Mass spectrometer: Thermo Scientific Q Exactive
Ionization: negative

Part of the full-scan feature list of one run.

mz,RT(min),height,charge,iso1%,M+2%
166.833,2.63,6.8e4,-,-,-
220.108,2.63,6.4e4,-,-,-
218.206,2.63,6.3e4,-,-,-
250.048,2.63,4.5e4,-,-,-
276.932,2.63,4.4e4,-,-,-
130.992,2.63,4.2e4,-,-,-
329.923,2.63,3.9e4,-,-,-
317.059,2.63,3.8e4,-,-,-
139.015,2.63,3.6e4,-,-,-
248.973,2.63,3.4e4,-,-,-
169.834,2.64,3.2e5,-,-,-
193.815,2.64,2.8e5,-,-,-
172.842,2.64,1.9e5,-,-,-
330.919,2.64,1.3e5,1,27,48
303.233,2.64,1.1e5,1,27,-
236.005,2.64,8.1e4,-,-,-
173.829,2.64,5.3e4,-,-,-
76.012,2.64,3.5e4,-,-,-
349.187,2.64,3.4e4,-,-,-
140.964,2.65,2.4e5,-,-,-
174.839,2.65,1.7e5,-,-,-
171.831,2.65,6.9e4,-,-,-
156.866,2.65,5.9e4,-,-,-
203.799,2.65,5.7e4,-,-,-
118.030,2.65,3.7e4,-,-,-
246.913,2.65,3.6e4,-,-,-
170.082,2.65,3.3e4,-,-,-
141.071,2.66,2.7e5,-,-,-
196.811,2.66,1.2e5,-,-,-
157.863,2.66,8.8e4,-,-,-
139.998,2.66,7.3e4,-,-,-
176.836,2.66,5.3e4,-,-,-
179.842,2.66,5.0e4,-,-,-
83.001,2.67,7.0e4,-,-,-
210.842,2.67,5.0e4,-,-,-
253.217,2.67,4.5e4,-,-,-
208.845,2.67,3.9e4,-,-,-
356.915,2.67,3.8e4,-,-,-
312.908,2.67,3.2e4,-,-,-
189.861,2.68,8.1e4,-,-,-
91.031,2.68,6.8e4,-,-,-
151.874,2.68,4.7e4,-,-,-
140.994,2.69,1.7e5,-,-,-
268.801,2.69,8.5e4,-,-,-
270.798,2.69,6.0e4,-,-,-
266.804,2.69,5.5e4,-,-,-
242.042,2.69,3.9e4,-,-,-
84.028,2.70,1.7e5,-,-,-
121.944,2.70,1.1e5,-,-,-
179.038,2.70,1.0e5,-,-,-
142.991,2.70,5.2e4,-,-,-
177.845,2.70,4.7e4,-,-,-
228.026,2.70,4.5e4,-,-,-
189.858,2.71,3.9e4,-,-,-
187.107,2.72,3.6e4,-,-,-
119.947,2.73,3.6e5,-,-,-
157.037,2.73,2.0e5,-,-,-
187.861,2.73,6.3e4,-,-,-
84.022,2.74,3.6e4,-,-,-
127.001,2.75,1.8e5,-,-,-
165.837,2.75,5.4e4,-,-,-
126.905,2.77,3.6e5,-,-,-
141.070,2.78,2.6e5,-,-,-
89.051,2.78,1.1e5,-,-,-
155.010,2.79,7.5e4,-,-,-
143.021,2.80,2.1e5,-,-,-
92.006,2.80,5.9e4,-,-,-
220.996,2.80,3.3e4,-,-,-
182.921,2.80,3.2e4,-,-,-
88.998,2.81,9.5e4,-,-,-
92.063,2.81,4.4e4,-,-,-
164.984,2.81,4.3e4,-,-,-
179.038,2.82,1.0e5,-,-,-
153.031,2.82,4.0e4,-,-,-
202.029,2.82,3.5e4,-,-,-
190.052,2.83,5.1e4,-,-,-
162.042,2.83,4.0e4,-,-,-
222.937,2.83,3.5e4,-,-,-
174.992,2.84,6.8e4,-,-,-
115.021,2.84,6.4e4,-,-,-
157.871,2.84,4.9e4,-,-,-
155.874,2.85,2.6e5,-,-,-
157.872,2.85,9.7e4,-,-,-
158.989,2.85,5.1e4,-,-,-
187.042,2.85,4.3e4,-,-,-
171.027,2.85,3.7e4,-,-,-
159.869,2.85,3.7e4,-,-,-
118.031,2.85,3.5e4,-,-,-
176.002,2.85,3.3e4,-,-,-
121.031,2.86,1.5e5,-,-,-
103.025,2.86,3.7e4,-,-,-
136.862,2.87,1.3e5,-,-,-
165.038,2.87,1.1e5,-,-,-
203.023,2.87,6.8e4,-,-,-
136.042,2.87,3.7e4,-,-,-
180.923,2.88,1.6e5,-,-,-
179.038,2.88,1.1e5,-,-,-
164.042,2.88,5.7e4,-,-,-
138.860,2.89,8.8e4,-,-,-
305.023,2.89,5.8e4,-,-,-
